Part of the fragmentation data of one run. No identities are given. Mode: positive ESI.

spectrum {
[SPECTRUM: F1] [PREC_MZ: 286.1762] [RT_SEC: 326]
pk 78.040 3, pk 146.061 7, pk 147.062 5, pk 159.072 4, pk 160.075 4, pk 162.057 6, pk 174.057 8, pk 175.062 52, pk 176.071 12, pk 184.073 5,
pk 186.054 84, pk 187.057 11, pk 188.068 17, pk 189.069 5, pk 201.074 9, pk 240.133 4, pk 284.334 5, pk 286.180 100
}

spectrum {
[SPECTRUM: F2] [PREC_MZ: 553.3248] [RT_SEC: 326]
pk 110.978 13, pk 174.062 12, pk 211.131 52, pk 212.130 47, pk 233.113 11, pk 242.142 13, pk 260.160 11, pk 296.115 12, pk 305.127 11, pk 357.185 99,
pk 363.223 11, pk 373.142 16, pk 385.469 11, pk 407.275 100, pk 408.285 39, pk 409.286 16, pk 487.965 15, pk 537.338 14
}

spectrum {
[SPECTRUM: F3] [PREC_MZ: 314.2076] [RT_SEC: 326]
pk 120.039 11, pk 130.066 12, pk 146.059 49, pk 147.069 21, pk 174.055 20, pk 175.063 100, pk 176.069 25, pk 181.043 11, pk 184.081 15, pk 186.059 16,
pk 187.091 11, pk 188.075 74, pk 189.041 15, pk 199.088 11, pk 200.069 16, pk 203.019 13, pk 223.063 13, pk 312.195 25
}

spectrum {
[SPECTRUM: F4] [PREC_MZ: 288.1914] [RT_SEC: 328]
pk 132.044 3, pk 143.069 2, pk 146.056 7, pk 147.067 7, pk 172.091 3, pk 174.057 7, pk 175.061 42, pk 176.065 4, pk 186.057 41, pk 187.056 7,
pk 188.072 11, pk 189.077 4, pk 200.071 7, pk 201.076 3, pk 202.092 2, pk 214.086 4, pk 286.180 41, pk 288.196 100
}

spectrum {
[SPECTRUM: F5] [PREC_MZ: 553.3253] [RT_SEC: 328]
pk 70.062 11, pk 155.130 10, pk 158.999 9, pk 169.044 16, pk 211.130 68, pk 239.156 9, pk 242.112 9, pk 256.136 9, pk 280.307 11, pk 296.115 9,
pk 305.133 11, pk 329.160 15, pk 357.190 63, pk 407.275 72, pk 408.271 18, pk 409.279 16, pk 437.219 9, pk 553.332 100
}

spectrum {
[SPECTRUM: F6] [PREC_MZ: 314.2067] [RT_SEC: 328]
pk 134.066 13, pk 146.063 36, pk 147.068 12, pk 172.074 20, pk 173.129 17, pk 174.055 40, pk 175.061 100, pk 186.055 21, pk 188.071 48, pk 189.073 14,
pk 191.076 14, pk 243.055 16, pk 254.150 14, pk 263.150 13, pk 271.141 13, pk 275.155 15, pk 296.214 24, pk 312.194 20
}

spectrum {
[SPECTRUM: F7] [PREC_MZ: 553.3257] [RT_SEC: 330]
pk 85.025 10, pk 173.012 9, pk 211.131 41, pk 212.139 11, pk 219.139 9, pk 235.112 9, pk 239.156 17, pk 245.034 9, pk 269.107 9, pk 305.144 10,
pk 357.186 61, pk 363.113 12, pk 391.171 10, pk 407.272 100, pk 408.281 11, pk 409.282 13, pk 533.355 9, pk 538.387 9
}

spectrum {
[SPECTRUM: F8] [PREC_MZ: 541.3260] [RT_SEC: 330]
pk 102.091 11, pk 121.096 7, pk 166.995 7, pk 211.044 11, pk 225.146 15, pk 283.262 26, pk 291.145 9, pk 313.089 8, pk 330.143 8, pk 340.325 50,
pk 341.326 16, pk 366.335 8, pk 371.212 14, pk 372.199 12, pk 386.971 8, pk 395.276 56, pk 396.273 15, pk 541.330 100
}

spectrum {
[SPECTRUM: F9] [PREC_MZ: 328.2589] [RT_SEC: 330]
pk 97.067 4, pk 128.955 3, pk 159.067 25, pk 168.076 5, pk 172.078 6, pk 173.082 6, pk 184.077 11, pk 185.084 9, pk 186.088 8, pk 191.049 2,
pk 203.073 5, pk 235.092 2, pk 245.107 5, pk 263.122 3, pk 271.119 3, pk 326.246 51, pk 326.367 3, pk 328.264 100
}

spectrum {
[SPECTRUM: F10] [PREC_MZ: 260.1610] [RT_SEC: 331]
pk 146.061 10, pk 147.069 15, pk 153.017 8, pk 159.064 10, pk 163.056 7, pk 170.048 9, pk 172.057 9, pk 173.062 8, pk 174.053 8, pk 175.064 100,
pk 176.069 12, pk 188.064 18, pk 189.076 11, pk 194.225 10, pk 200.073 9, pk 202.095 8, pk 214.102 8, pk 258.151 34
}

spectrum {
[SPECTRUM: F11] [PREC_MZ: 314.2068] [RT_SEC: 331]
pk 84.960 17, pk 132.044 16, pk 146.065 28, pk 147.068 27, pk 161.036 17, pk 173.087 15, pk 175.061 100, pk 186.059 47, pk 188.076 46, pk 192.063 16,
pk 200.064 23, pk 212.082 15, pk 214.082 15, pk 221.030 17, pk 226.077 18, pk 230.115 17, pk 249.175 20, pk 312.367 23
}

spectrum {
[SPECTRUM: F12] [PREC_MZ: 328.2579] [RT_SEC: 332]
pk 146.026 14, pk 159.069 49, pk 168.047 12, pk 171.072 10, pk 172.074 86, pk 173.080 11, pk 175.055 14, pk 184.072 23, pk 185.016 15, pk 185.084 19,
pk 186.089 13, pk 192.974 10, pk 207.016 10, pk 214.082 10, pk 227.100 11, pk 253.114 14, pk 263.111 16, pk 326.249 100
}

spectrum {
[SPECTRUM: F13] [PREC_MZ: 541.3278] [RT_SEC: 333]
pk 187.057 14, pk 211.129 21, pk 225.142 21, pk 270.174 10, pk 274.119 12, pk 283.268 13, pk 336.181 10, pk 340.319 63, pk 341.328 13, pk 357.181 52,
pk 366.332 10, pk 371.189 20, pk 395.274 57, pk 396.275 10, pk 411.249 12, pk 525.313 11, pk 539.372 10, pk 541.332 100
}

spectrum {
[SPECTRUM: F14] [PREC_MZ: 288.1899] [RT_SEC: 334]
pk 116.050 6, pk 146.061 9, pk 147.069 12, pk 159.063 9, pk 168.084 6, pk 174.051 7, pk 175.062 97, pk 176.069 32, pk 186.056 59, pk 187.060 12,
pk 188.070 22, pk 189.075 7, pk 198.090 7, pk 200.069 18, pk 201.079 10, pk 202.085 7, pk 221.125 7, pk 286.181 100
}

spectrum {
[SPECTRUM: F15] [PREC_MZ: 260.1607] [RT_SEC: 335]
pk 114.852 7, pk 118.064 13, pk 144.084 11, pk 146.057 9, pk 147.072 33, pk 148.075 9, pk 155.035 9, pk 159.066 8, pk 172.074 8, pk 175.062 100,
pk 176.065 21, pk 186.065 26, pk 187.070 8, pk 188.072 21, pk 199.141 8, pk 200.069 8, pk 202.089 9, pk 204.092 12
}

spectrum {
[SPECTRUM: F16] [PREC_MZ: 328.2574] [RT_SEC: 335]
pk 85.025 8, pk 134.998 7, pk 159.067 28, pk 160.069 6, pk 172.075 17, pk 184.077 33, pk 185.081 20, pk 186.091 10, pk 189.039 8, pk 203.033 6,
pk 213.039 6, pk 221.107 17, pk 227.090 6, pk 253.114 9, pk 271.124 20, pk 273.143 9, pk 274.130 7, pk 326.246 100
}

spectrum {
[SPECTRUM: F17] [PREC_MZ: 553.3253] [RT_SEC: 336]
pk 169.049 14, pk 185.010 13, pk 187.055 10, pk 211.131 73, pk 221.031 9, pk 221.105 11, pk 227.094 7, pk 270.186 9, pk 305.127 11, pk 317.126 9,
pk 331.152 7, pk 357.185 88, pk 358.192 8, pk 407.274 72, pk 408.280 17, pk 409.175 12, pk 409.293 23, pk 553.332 100
}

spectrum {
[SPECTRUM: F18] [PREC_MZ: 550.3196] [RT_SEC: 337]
pk 135.115 12, pk 137.128 11, pk 158.993 11, pk 185.011 26, pk 199.168 12, pk 211.131 51, pk 263.044 18, pk 263.114 13, pk 287.119 16, pk 289.137 17,
pk 305.128 27, pk 331.139 30, pk 357.187 73, pk 358.175 12, pk 407.276 100, pk 409.168 14, pk 459.248 14, pk 462.276 12
}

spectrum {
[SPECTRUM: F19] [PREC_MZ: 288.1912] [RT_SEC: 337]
pk 146.058 11, pk 147.066 7, pk 159.066 5, pk 160.071 4, pk 174.052 4, pk 175.058 25, pk 176.062 7, pk 184.077 3, pk 186.055 37, pk 188.069 11,
pk 189.079 7, pk 190.085 4, pk 200.080 4, pk 201.077 4, pk 202.080 4, pk 230.927 3, pk 286.179 51, pk 288.195 100
}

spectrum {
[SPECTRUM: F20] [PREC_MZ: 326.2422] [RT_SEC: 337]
pk 95.086 11, pk 98.974 13, pk 111.018 13, pk 159.066 43, pk 168.081 16, pk 172.076 100, pk 184.077 53, pk 185.083 33, pk 186.088 27, pk 190.027 18,
pk 198.090 12, pk 203.064 23, pk 231.086 11, pk 235.095 12, pk 245.109 16, pk 255.123 14, pk 271.119 13, pk 273.137 20
}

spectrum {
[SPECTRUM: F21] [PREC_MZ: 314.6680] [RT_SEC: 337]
pk 117.082 7, pk 130.066 9, pk 146.060 21, pk 159.068 8, pk 175.061 100, pk 176.069 36, pk 186.051 31, pk 188.070 40, pk 189.071 7, pk 191.031 7,
pk 198.054 10, pk 200.078 8, pk 201.071 8, pk 202.079 10, pk 203.019 8, pk 214.082 10, pk 216.101 10, pk 312.198 9
}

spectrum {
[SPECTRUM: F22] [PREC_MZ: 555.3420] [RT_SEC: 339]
pk 211.130 37, pk 212.139 8, pk 229.139 6, pk 237.145 11, pk 239.166 19, pk 263.046 6, pk 263.119 8, pk 313.105 8, pk 314.093 8, pk 357.186 40,
pk 358.190 11, pk 383.206 16, pk 385.221 21, pk 407.272 26, pk 409.288 61, pk 410.292 14, pk 553.331 27, pk 555.349 100
}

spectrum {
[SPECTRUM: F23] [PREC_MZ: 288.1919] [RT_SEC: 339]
pk 146.056 5, pk 147.067 6, pk 159.068 6, pk 172.074 3, pk 174.053 3, pk 175.063 34, pk 176.069 6, pk 184.069 4, pk 186.054 26, pk 187.063 7,
pk 188.068 12, pk 189.076 4, pk 198.090 8, pk 200.071 3, pk 202.089 5, pk 216.786 3, pk 286.182 33, pk 288.195 100
}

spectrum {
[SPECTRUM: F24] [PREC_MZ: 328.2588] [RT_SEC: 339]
pk 133.056 31, pk 139.914 25, pk 142.999 29, pk 157.017 27, pk 159.065 59, pk 172.046 33, pk 173.087 44, pk 185.014 47, pk 191.031 43, pk 219.082 25,
pk 227.094 37, pk 229.110 44, pk 231.095 41, pk 234.184 29, pk 263.119 28, pk 273.135 100, pk 274.138 26, pk 326.251 79
}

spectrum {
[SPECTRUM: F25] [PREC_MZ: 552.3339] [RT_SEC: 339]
pk 163.146 17, pk 171.139 25, pk 187.048 18, pk 209.088 18, pk 211.130 90, pk 237.145 29, pk 245.106 25, pk 263.047 33, pk 281.128 24, pk 305.123 19,
pk 357.186 67, pk 383.199 23, pk 385.212 32, pk 407.272 42, pk 408.278 22, pk 409.290 100, pk 411.197 26, pk 425.231 23
}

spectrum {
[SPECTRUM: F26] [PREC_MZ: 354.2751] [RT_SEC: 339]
pk 105.069 4, pk 146.057 2, pk 159.065 7, pk 172.079 13, pk 173.081 7, pk 184.050 4, pk 185.087 2, pk 186.097 11, pk 189.019 3, pk 198.093 6,
pk 199.096 6, pk 213.104 3, pk 214.129 3, pk 255.085 2, pk 258.169 2, pk 317.151 2, pk 352.264 14, pk 354.277 100
}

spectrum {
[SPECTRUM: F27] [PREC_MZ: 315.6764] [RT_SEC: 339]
pk 119.070 14, pk 146.059 35, pk 147.060 33, pk 160.107 14, pk 162.060 17, pk 163.056 17, pk 173.104 16, pk 175.060 100, pk 176.064 17, pk 186.060 46,
pk 188.078 29, pk 202.075 18, pk 240.142 16, pk 247.146 18, pk 249.164 15, pk 263.114 15, pk 272.201 16, pk 296.333 25
}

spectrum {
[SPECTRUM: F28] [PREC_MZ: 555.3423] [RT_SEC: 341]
pk 187.058 9, pk 211.130 39, pk 239.160 8, pk 263.109 5, pk 273.139 5, pk 313.093 9, pk 357.188 58, pk 358.189 11, pk 385.220 17, pk 407.280 7,
pk 409.290 49, pk 410.288 17, pk 437.213 8, pk 443.250 5, pk 451.240 5, pk 452.246 8, pk 553.335 7, pk 555.348 100
}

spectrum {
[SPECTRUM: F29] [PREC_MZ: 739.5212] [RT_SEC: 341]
pk 135.116 9, pk 195.105 9, pk 211.132 13, pk 289.006 8, pk 294.942 6, pk 297.125 6, pk 307.017 6, pk 325.136 7, pk 361.197 10, pk 379.242 7,
pk 380.230 9, pk 381.264 100, pk 382.261 28, pk 384.255 7, pk 391.133 8, pk 453.046 6, pk 475.139 11, pk 486.558 6
}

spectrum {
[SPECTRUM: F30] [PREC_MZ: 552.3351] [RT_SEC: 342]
pk 153.130 27, pk 158.988 34, pk 187.055 21, pk 211.130 36, pk 239.161 23, pk 245.033 17, pk 245.107 18, pk 273.123 23, pk 305.130 32, pk 315.145 22,
pk 357.181 71, pk 385.214 28, pk 409.170 19, pk 409.291 100, pk 411.211 18, pk 425.229 29, pk 437.225 28, pk 485.911 17
}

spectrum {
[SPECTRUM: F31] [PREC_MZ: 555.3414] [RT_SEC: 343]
pk 169.050 5, pk 211.129 35, pk 239.161 11, pk 245.041 5, pk 245.099 5, pk 255.125 4, pk 289.130 4, pk 313.096 5, pk 357.185 35, pk 358.186 4,
pk 385.218 15, pk 407.275 7, pk 409.290 43, pk 410.289 12, pk 437.224 4, pk 443.258 5, pk 553.322 4, pk 555.345 100
}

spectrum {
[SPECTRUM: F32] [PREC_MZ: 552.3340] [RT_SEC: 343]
pk 85.025 10, pk 153.125 13, pk 171.138 27, pk 181.163 14, pk 185.018 11, pk 203.017 18, pk 211.135 65, pk 229.155 12, pk 245.037 22, pk 273.134 24,
pk 331.137 10, pk 357.187 100, pk 358.183 11, pk 385.221 13, pk 409.294 85, pk 437.218 11, pk 443.282 15, pk 550.613 10
}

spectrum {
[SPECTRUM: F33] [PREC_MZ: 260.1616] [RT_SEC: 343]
pk 144.076 5, pk 146.060 6, pk 147.065 16, pk 158.057 5, pk 162.051 4, pk 175.061 40, pk 176.052 3, pk 186.054 7, pk 187.052 5, pk 188.069 11,
pk 189.080 4, pk 201.107 3, pk 242.161 5, pk 244.169 9, pk 245.176 5, pk 246.195 5, pk 258.150 5, pk 260.165 100
}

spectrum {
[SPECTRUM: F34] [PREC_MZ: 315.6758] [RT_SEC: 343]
pk 133.049 27, pk 146.057 26, pk 154.052 23, pk 174.046 27, pk 175.063 100, pk 175.798 23, pk 176.072 42, pk 184.117 21, pk 186.083 17, pk 188.070 51,
pk 189.083 48, pk 196.077 32, pk 200.069 28, pk 201.080 18, pk 245.106 22, pk 252.182 20, pk 286.228 20, pk 313.191 19
}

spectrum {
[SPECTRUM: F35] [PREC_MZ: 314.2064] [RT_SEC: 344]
pk 146.057 27, pk 162.065 22, pk 174.051 19, pk 175.061 100, pk 176.071 14, pk 185.079 16, pk 186.058 53, pk 188.072 57, pk 199.060 14, pk 209.094 15,
pk 212.073 17, pk 213.123 13, pk 216.097 13, pk 255.126 13, pk 258.159 15, pk 270.176 16, pk 271.099 18, pk 312.097 17
}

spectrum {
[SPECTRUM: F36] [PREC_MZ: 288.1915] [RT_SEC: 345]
pk 146.060 13, pk 147.066 13, pk 161.036 5, pk 162.052 8, pk 163.064 6, pk 172.074 12, pk 175.061 100, pk 176.062 7, pk 185.087 5, pk 186.053 69,
pk 187.056 7, pk 188.070 52, pk 189.077 10, pk 198.088 6, pk 200.073 5, pk 202.088 4, pk 241.151 4, pk 286.181 74
}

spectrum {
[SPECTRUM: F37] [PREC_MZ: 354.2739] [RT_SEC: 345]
pk 61.971 1, pk 159.067 8, pk 168.084 1, pk 172.075 22, pk 173.081 4, pk 185.090 2, pk 186.087 3, pk 187.096 2, pk 198.997 1, pk 200.105 1,
pk 209.085 1, pk 214.124 3, pk 245.106 3, pk 282.187 1, pk 284.199 1, pk 299.215 1, pk 352.264 10, pk 354.278 100
}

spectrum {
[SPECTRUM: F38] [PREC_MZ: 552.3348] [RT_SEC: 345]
pk 153.128 20, pk 159.076 18, pk 161.012 28, pk 171.139 26, pk 172.082 19, pk 187.057 31, pk 211.129 93, pk 219.025 16, pk 239.157 37, pk 245.138 16,
pk 255.126 25, pk 263.119 21, pk 273.135 28, pk 357.187 80, pk 385.223 24, pk 409.293 100, pk 411.198 26, pk 425.243 16
}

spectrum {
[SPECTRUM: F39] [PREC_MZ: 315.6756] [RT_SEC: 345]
pk 146.057 100, pk 153.135 23, pk 160.075 26, pk 172.091 16, pk 174.057 23, pk 175.063 95, pk 176.070 39, pk 186.054 53, pk 188.071 72, pk 189.082 21,
pk 198.096 31, pk 202.093 19, pk 217.105 28, pk 238.121 21, pk 245.106 24, pk 296.335 24, pk 298.246 28
}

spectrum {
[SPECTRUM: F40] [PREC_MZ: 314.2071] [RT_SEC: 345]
pk 98.985 31, pk 128.985 26, pk 129.087 28, pk 146.060 52, pk 159.068 50, pk 174.056 41, pk 175.059 100, pk 176.068 24, pk 186.056 44, pk 188.069 68,
pk 189.072 29, pk 196.077 39, pk 198.089 23, pk 217.115 28, pk 297.201 27, pk 298.334 29, pk 312.203 51, pk 312.369 47
}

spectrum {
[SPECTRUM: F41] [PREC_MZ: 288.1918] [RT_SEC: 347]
pk 146.060 4, pk 147.067 9, pk 159.064 3, pk 162.050 3, pk 174.056 5, pk 175.062 45, pk 176.070 5, pk 186.055 24, pk 187.059 4, pk 188.072 11,
pk 189.080 3, pk 198.090 4, pk 200.074 3, pk 201.080 3, pk 216.111 3, pk 230.115 3, pk 286.181 32, pk 288.196 100
}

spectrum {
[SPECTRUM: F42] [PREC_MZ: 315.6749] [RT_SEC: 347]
pk 98.973 29, pk 146.057 49, pk 174.055 24, pk 175.065 100, pk 176.073 31, pk 177.077 19, pk 185.068 35, pk 186.051 80, pk 188.071 51, pk 189.072 20,
pk 199.069 18, pk 202.084 25, pk 247.116 19, pk 249.074 38, pk 296.213 26, pk 296.334 35
}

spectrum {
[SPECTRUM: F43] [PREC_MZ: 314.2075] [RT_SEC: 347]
pk 146.058 11, pk 159.070 7, pk 174.080 6, pk 175.059 22, pk 176.065 11, pk 182.056 5, pk 186.057 17, pk 188.067 23, pk 189.080 5, pk 190.072 7,
pk 192.001 5, pk 202.084 6, pk 216.092 5, pk 220.244 6, pk 271.193 6, pk 312.230 7, pk 312.351 6, pk 314.210 100
}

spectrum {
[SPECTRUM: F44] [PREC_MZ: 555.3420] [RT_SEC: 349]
pk 85.025 5, pk 140.979 3, pk 169.049 3, pk 187.056 8, pk 211.131 27, pk 221.030 4, pk 239.162 14, pk 245.107 4, pk 273.135 5, pk 287.118 4,
pk 357.188 41, pk 358.190 8, pk 385.219 19, pk 409.291 57, pk 410.297 19, pk 425.250 4, pk 443.272 4, pk 555.349 100
}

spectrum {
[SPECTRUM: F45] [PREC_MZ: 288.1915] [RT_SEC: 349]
pk 146.058 8, pk 147.070 8, pk 158.065 4, pk 159.063 4, pk 172.078 4, pk 174.058 4, pk 175.064 37, pk 176.069 8, pk 186.055 27, pk 187.063 5,
pk 188.069 13, pk 189.077 4, pk 200.074 6, pk 201.077 5, pk 202.085 4, pk 212.100 4, pk 286.180 39, pk 288.195 100
}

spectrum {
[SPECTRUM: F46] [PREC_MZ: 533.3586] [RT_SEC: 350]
pk 85.025 4, pk 95.083 5, pk 97.065 9, pk 101.057 5, pk 107.083 7, pk 111.116 8, pk 121.100 6, pk 125.098 5, pk 135.117 24, pk 153.127 100,
pk 154.136 5, pk 163.148 73, pk 164.151 9, pk 171.138 50, pk 172.138 5, pk 181.159 79, pk 182.161 14, pk 199.169 53
}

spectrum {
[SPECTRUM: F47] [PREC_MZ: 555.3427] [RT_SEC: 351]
pk 169.044 5, pk 187.060 12, pk 203.091 5, pk 211.131 31, pk 227.108 4, pk 239.162 13, pk 244.139 5, pk 270.178 4, pk 273.144 4, pk 286.176 5,
pk 340.328 8, pk 357.190 49, pk 358.189 10, pk 385.224 8, pk 409.291 46, pk 410.293 21, pk 411.306 5, pk 555.347 100
}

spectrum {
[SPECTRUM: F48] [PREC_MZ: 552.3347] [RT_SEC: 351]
pk 85.027 25, pk 104.046 15, pk 114.061 15, pk 171.139 18, pk 199.168 15, pk 203.032 16, pk 211.124 35, pk 239.155 23, pk 263.034 19, pk 273.137 36,
pk 340.327 19, pk 345.169 15, pk 357.192 65, pk 385.219 19, pk 409.165 23, pk 409.293 100, pk 494.775 17, pk 550.651 18
}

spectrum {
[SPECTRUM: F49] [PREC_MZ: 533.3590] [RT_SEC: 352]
pk 85.031 10, pk 91.053 10, pk 95.080 18, pk 98.062 9, pk 107.084 19, pk 111.114 13, pk 112.115 12, pk 135.116 35, pk 153.127 100, pk 154.135 27,
pk 157.125 10, pk 163.146 65, pk 171.138 86, pk 172.149 14, pk 181.158 98, pk 199.172 45, pk 200.166 16, pk 282.080 11
}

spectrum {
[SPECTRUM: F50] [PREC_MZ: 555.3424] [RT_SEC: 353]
pk 123.115 6, pk 137.131 5, pk 169.044 6, pk 211.133 20, pk 212.138 8, pk 239.160 10, pk 268.168 7, pk 272.198 6, pk 340.325 8, pk 357.185 32,
pk 358.182 8, pk 385.221 15, pk 386.228 6, pk 409.294 49, pk 410.296 10, pk 493.188 6, pk 537.345 6, pk 555.350 100
}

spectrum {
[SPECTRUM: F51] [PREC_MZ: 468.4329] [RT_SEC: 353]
pk 102.091 19, pk 123.110 8, pk 184.169 6, pk 231.054 7, pk 289.017 6, pk 289.136 8, pk 311.293 100, pk 312.302 44, pk 328.318 40, pk 329.333 9,
pk 331.117 6, pk 341.296 7, pk 368.352 90, pk 369.357 33, pk 370.351 19, pk 412.381 8, pk 418.197 8
}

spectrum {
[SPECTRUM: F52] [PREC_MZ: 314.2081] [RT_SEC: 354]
pk 130.991 9, pk 144.084 7, pk 146.067 21, pk 147.061 15, pk 159.068 7, pk 174.056 7, pk 175.062 66, pk 187.057 8, pk 188.073 24, pk 210.100 8,
pk 226.091 7, pk 234.818 7, pk 261.076 7, pk 290.699 7, pk 296.191 11, pk 312.192 9, pk 312.357 7, pk 314.212 100
}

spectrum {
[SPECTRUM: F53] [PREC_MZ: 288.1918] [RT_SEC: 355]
pk 130.066 6, pk 132.080 2, pk 146.060 10, pk 147.068 7, pk 156.076 2, pk 159.068 3, pk 160.075 3, pk 162.057 3, pk 175.060 37, pk 176.064 12,
pk 186.056 32, pk 188.071 22, pk 190.081 6, pk 200.069 7, pk 202.084 3, pk 211.099 3, pk 286.181 36, pk 288.196 100
}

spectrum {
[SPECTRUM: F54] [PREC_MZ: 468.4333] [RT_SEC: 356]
pk 102.089 11, pk 123.124 6, pk 135.004 7, pk 157.993 5, pk 183.107 4, pk 221.068 7, pk 287.048 6, pk 295.259 4, pk 311.295 48, pk 312.295 15,
pk 328.317 12, pk 329.328 6, pk 330.328 4, pk 331.232 4, pk 368.355 100, pk 369.353 22, pk 391.057 6, pk 434.277 5
}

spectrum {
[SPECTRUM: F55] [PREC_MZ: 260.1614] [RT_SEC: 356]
pk 141.002 33, pk 145.019 14, pk 147.062 45, pk 158.065 17, pk 159.070 15, pk 172.065 19, pk 175.061 77, pk 176.067 100, pk 177.068 19, pk 186.087 46,
pk 187.052 17, pk 188.069 35, pk 189.082 21, pk 202.084 19, pk 203.082 26, pk 244.179 15, pk 258.271 35
}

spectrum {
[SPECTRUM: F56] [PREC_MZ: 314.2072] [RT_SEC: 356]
pk 98.093 7, pk 147.094 10, pk 160.059 8, pk 175.066 13, pk 176.047 9, pk 185.070 9, pk 186.060 9, pk 188.077 14, pk 189.067 9, pk 189.133 12,
pk 200.078 7, pk 212.110 8, pk 220.093 8, pk 227.079 8, pk 228.098 12, pk 296.334 8, pk 312.198 7, pk 314.210 100
}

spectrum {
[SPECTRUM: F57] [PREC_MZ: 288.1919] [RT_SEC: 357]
pk 104.052 3, pk 130.059 2, pk 133.044 2, pk 146.060 10, pk 147.066 6, pk 159.063 3, pk 172.075 7, pk 175.063 35, pk 176.062 10, pk 183.193 2,
pk 184.075 4, pk 186.055 33, pk 187.063 5, pk 188.068 15, pk 201.079 3, pk 202.081 7, pk 286.182 32, pk 288.195 100
}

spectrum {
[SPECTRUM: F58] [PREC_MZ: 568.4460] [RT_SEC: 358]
pk 102.093 8, pk 164.917 5, pk 175.063 7, pk 238.092 6, pk 272.201 6, pk 286.168 5, pk 297.223 8, pk 311.289 15, pk 312.090 6, pk 328.315 6,
pk 368.352 100, pk 369.352 11, pk 371.197 6, pk 383.105 7, pk 385.218 10, pk 423.298 6, pk 461.276 5, pk 494.264 6
}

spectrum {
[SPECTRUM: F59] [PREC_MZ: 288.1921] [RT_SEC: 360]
pk 119.077 5, pk 129.057 4, pk 146.062 9, pk 147.070 7, pk 159.075 5, pk 174.055 4, pk 175.062 46, pk 176.066 11, pk 177.068 5, pk 184.074 5,
pk 186.056 55, pk 187.057 5, pk 188.069 23, pk 189.075 11, pk 201.076 6, pk 202.093 4, pk 286.181 29, pk 288.196 100
}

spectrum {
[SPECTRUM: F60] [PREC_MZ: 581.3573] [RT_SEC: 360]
pk 187.054 16, pk 207.108 11, pk 226.129 11, pk 239.155 10, pk 250.178 44, pk 263.139 11, pk 266.178 10, pk 270.194 14, pk 296.213 17, pk 299.193 11,
pk 360.203 10, pk 410.192 10, pk 411.234 15, pk 411.678 14, pk 435.310 49, pk 436.320 23, pk 561.358 13, pk 581.362 100
}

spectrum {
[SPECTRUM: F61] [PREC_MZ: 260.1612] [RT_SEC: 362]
pk 146.062 4, pk 147.068 20, pk 162.053 7, pk 172.015 11, pk 174.053 7, pk 175.064 17, pk 176.064 17, pk 186.093 15, pk 188.066 18, pk 192.063 6,
pk 193.985 5, pk 200.071 9, pk 203.091 5, pk 258.148 12, pk 258.261 5, pk 260.164 100
}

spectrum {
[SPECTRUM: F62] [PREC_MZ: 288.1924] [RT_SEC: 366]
pk 146.062 9, pk 147.065 6, pk 159.064 4, pk 162.049 3, pk 174.056 3, pk 175.062 29, pk 176.067 13, pk 186.054 46, pk 187.059 5, pk 188.069 9,
pk 189.079 7, pk 192.065 4, pk 198.090 8, pk 201.077 4, pk 222.901 3, pk 228.118 5, pk 286.181 40, pk 288.195 100
}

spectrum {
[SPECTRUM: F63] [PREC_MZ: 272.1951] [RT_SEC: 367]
pk 125.063 17, pk 143.954 16, pk 159.066 68, pk 160.072 29, pk 168.081 28, pk 172.079 14, pk 173.069 17, pk 174.095 15, pk 175.061 28, pk 184.078 31,
pk 188.065 19, pk 200.062 20, pk 218.074 20, pk 244.169 31, pk 245.173 17, pk 258.183 100, pk 259.192 17, pk 270.184 47
}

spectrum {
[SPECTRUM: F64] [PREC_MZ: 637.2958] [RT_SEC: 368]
pk 147.120 39, pk 239.048 16, pk 240.067 8, pk 261.008 8, pk 295.117 10, pk 337.023 68, pk 338.024 13, pk 379.273 7, pk 393.084 61, pk 395.085 8,
pk 469.109 14, pk 525.182 48, pk 526.188 13, pk 581.247 100, pk 582.243 32, pk 583.227 10, pk 615.317 8, pk 637.305 37
}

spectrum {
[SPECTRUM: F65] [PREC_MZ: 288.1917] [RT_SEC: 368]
pk 119.084 3, pk 120.046 3, pk 130.066 3, pk 146.061 7, pk 147.068 17, pk 158.062 3, pk 159.060 6, pk 170.064 4, pk 174.052 15, pk 175.063 56,
pk 176.070 4, pk 186.056 26, pk 187.062 4, pk 188.071 11, pk 189.078 7, pk 230.114 3, pk 286.178 36, pk 288.196 100
}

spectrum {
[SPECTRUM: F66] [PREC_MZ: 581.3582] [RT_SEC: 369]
pk 187.052 11, pk 198.054 7, pk 229.158 8, pk 239.159 31, pk 254.139 7, pk 257.176 8, pk 292.953 8, pk 312.086 8, pk 323.333 8, pk 326.101 10,
pk 368.362 8, pk 385.221 38, pk 435.306 39, pk 436.308 8, pk 556.896 9, pk 563.361 15, pk 564.367 10, pk 581.364 100
}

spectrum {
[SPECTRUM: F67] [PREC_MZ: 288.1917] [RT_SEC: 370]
pk 147.067 15, pk 148.074 6, pk 158.068 6, pk 159.068 7, pk 175.063 69, pk 176.067 8, pk 185.078 4, pk 186.055 44, pk 187.056 7, pk 188.063 15,
pk 189.076 6, pk 196.246 4, pk 198.095 5, pk 200.065 4, pk 201.079 3, pk 202.086 5, pk 286.176 70, pk 288.193 100
}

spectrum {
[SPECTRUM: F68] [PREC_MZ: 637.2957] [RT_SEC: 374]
pk 147.113 34, pk 236.972 7, pk 239.039 10, pk 240.047 8, pk 295.095 9, pk 337.023 100, pk 338.028 13, pk 369.297 7, pk 393.085 51, pk 394.088 8,
pk 420.128 9, pk 469.115 22, pk 525.178 61, pk 526.183 17, pk 581.245 94, pk 582.245 38, pk 583.245 7, pk 635.755 7
}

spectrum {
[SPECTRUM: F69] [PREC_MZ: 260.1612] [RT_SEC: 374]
pk 146.053 12, pk 147.067 9, pk 159.060 20, pk 162.065 8, pk 168.084 9, pk 175.061 100, pk 176.066 12, pk 177.068 10, pk 186.060 8, pk 187.058 11,
pk 188.060 11, pk 189.067 9, pk 200.087 9, pk 222.121 10, pk 228.127 10, pk 242.161 9
}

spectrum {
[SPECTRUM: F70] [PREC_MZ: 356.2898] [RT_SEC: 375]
pk 85.060 5, pk 111.119 6, pk 130.066 6, pk 159.063 8, pk 172.074 18, pk 173.079 5, pk 234.135 6, pk 266.105 7, pk 309.905 4, pk 354.266 7,
pk 356.293 100
}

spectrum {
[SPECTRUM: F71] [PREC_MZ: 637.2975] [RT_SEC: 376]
pk 147.116 13, pk 163.014 3, pk 169.077 4, pk 227.046 5, pk 239.047 8, pk 260.995 3, pk 295.115 3, pk 337.023 56, pk 338.024 5, pk 393.086 39,
pk 394.099 6, pk 469.112 8, pk 525.179 28, pk 526.177 6, pk 581.241 100, pk 582.245 20, pk 583.248 8, pk 637.301 15
}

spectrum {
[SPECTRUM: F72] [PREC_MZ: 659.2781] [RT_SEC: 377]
pk 187.070 3, pk 189.168 3, pk 255.085 3, pk 259.051 3, pk 347.210 2, pk 391.165 4, pk 396.991 3, pk 491.250 2, pk 526.166 2, pk 581.275 2,
pk 638.305 2, pk 639.312 2, pk 659.288 100
}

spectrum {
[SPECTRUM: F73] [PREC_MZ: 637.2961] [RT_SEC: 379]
pk 83.044 8, pk 147.114 30, pk 227.050 6, pk 239.046 9, pk 260.159 6, pk 260.982 18, pk 288.193 6, pk 337.027 66, pk 338.029 7, pk 393.085 75,
pk 394.093 7, pk 469.116 8, pk 525.175 73, pk 526.189 14, pk 529.255 7, pk 581.241 100, pk 582.245 25, pk 583.253 7
}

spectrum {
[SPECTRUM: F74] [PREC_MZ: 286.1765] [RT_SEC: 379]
pk 106.071 6, pk 146.062 14, pk 147.066 12, pk 156.076 5, pk 158.057 7, pk 159.064 9, pk 172.074 6, pk 175.064 64, pk 186.055 57, pk 188.070 12,
pk 198.090 5, pk 200.065 13, pk 214.084 11, pk 215.113 6, pk 231.121 8, pk 272.197 8, pk 284.206 5, pk 286.178 100
}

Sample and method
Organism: Pseudomonas aeruginosa
Acquired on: microTOF LC
Extract: ethyl acetate/methanol
Strain: PA14
Genotype: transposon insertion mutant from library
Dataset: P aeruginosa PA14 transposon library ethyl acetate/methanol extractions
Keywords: proteomics
Repository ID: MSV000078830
